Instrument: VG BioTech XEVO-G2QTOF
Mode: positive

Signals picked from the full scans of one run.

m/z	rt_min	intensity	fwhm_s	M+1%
94.047	8.05	1.4e2	1	-
156.992	8.06	1.9e2	1	-
148.062	8.06	1.8e2	2	-
149.932	8.06	1.6e2	2	-
151.035	8.06	1.6e2	3	-
355.099	8.06	1.2e2	5	-
141.983	8.06	1.9e2	3	-
295.221	8.06	1.8e2	2	-
153.126	8.06	1.8e2	5	-
281.246	8.06	3.9e2	4	-
190.962	8.06	1.6e2	4	-
129.127	8.09	2.0e2	2	-
449.108	8.09	1.8e2	3	-
130.965	8.09	1.3e2	6	-
165.981	8.09	1.2e2	4	-
195.992	8.09	1.8e2	3	-
112.520	8.10	2.1e2	3	-
223.991	8.10	1.9e2	5	-
156.989	8.10	1.9e2	5	-
554.308	8.10	1.4e2	3	-
251.197	8.10	1.2e2	2	-
129.126	8.10	3.0e2	3	-
547.206	8.10	1.7e2	3	-
213.186	8.10	1.4e2	5	-
181.161	8.11	1.2e2	2	-
113.015	8.12	2.3e2	1	-
491.243	8.12	3.9e2	2	-
130.006	8.12	2.3e2	1	-
297.235	8.12	1.3e2	2	-
156.994	8.12	1.3e2	2	-
140.992	8.12	1.2e2	2	-
171.150	8.12	1.2e2	3	-
184.086	8.12	1.2e2	2	-
432.223	8.13	1.4e2	3	-
188.957	8.13	2.0e2	2	-
110.019	8.13	2.5e2	1	-
153.127	8.14	2.3e2	3	-
186.979	8.14	2.9e2	1	-
130.002	8.14	1.2e2	1	-
111.521	8.15	4.1e2	3	-
139.985	8.15	3.2e2	2	-
223.986	8.15	2.2e2	2	-
112.517	8.15	1.6e2	4	-
131.532	8.15	1.6e2	2	-
169.975	8.15	1.6e2	2	-
431.227	8.15	1.3e2	2	-
186.989	8.15	1.2e2	2	-
182.965	8.15	1.2e2	2	-
335.199	8.16	1.4e2	1	-
130.050	8.16	1.7e2	5	-
142.121	8.16	2.7e2	4	-
295.236	8.16	1.5e2	1	-
128.949	8.16	1.4e2	2	-
190.959	8.16	1.4e2	1	-
90.503	8.17	3.3e2	1	-
251.198	8.17	1.7e2	3	-
153.131	8.17	1.2e2	3	-
295.223	8.18	2.1e2	1	-
281.241	8.18	1.3e2	2	-
110.020	8.18	2.8e2	7	-
269.210	8.18	1.4e2	3	-
186.985	8.18	1.3e2	2	-
139.991	8.18	1.3e2	3	-
148.062	8.18	1.2e2	3	-
449.103	8.18	1.6e2	3	-
141.959	8.18	1.2e2	3	-
113.017	8.19	3.8e2	2	-
112.517	8.19	1.9e2	2	-
279.228	8.20	1.5e2	4	-
141.983	8.20	1.4e2	3	-
169.977	8.20	2.0e2	1	-
355.104	8.20	1.4e2	2	-
223.992	8.21	1.5e2	3	-
281.256	8.21	1.4e2	1	-
112.521	8.21	2.2e2	1	-
90.506	8.22	3.1e2	7	-
91.503	8.22	2.2e2	1	-
149.929	8.22	1.4e2	4	-
186.961	8.22	1.2e2	4	-
140.997	8.23	1.8e2	1	-
156.988	8.23	1.7e2	5	-
165.984	8.23	1.2e2	1	-
279.234	8.24	2.2e2	6	-
199.169	8.24	1.5e2	3	-
113.016	8.26	2.5e2	3	-
190.955	8.26	2.4e2	3	-
112.517	8.26	2.3e2	3	-
94.045	8.26	2.0e2	4	-
171.147	8.26	1.8e2	3	-
224.163	8.27	3.4e2	7	-
130.047	8.28	1.7e2	3	-
223.991	8.29	1.8e2	2	-
190.956	8.29	1.4e2	2	-
167.011	8.29	1.4e2	1	-
186.984	8.29	1.5e2	6	-
195.996	8.30	1.8e2	1	-
281.250	8.30	1.8e2	4	-
167.142	8.31	1.9e2	1	-
94.046	8.31	1.2e2	3	-
186.980	8.31	3.0e2	2	-
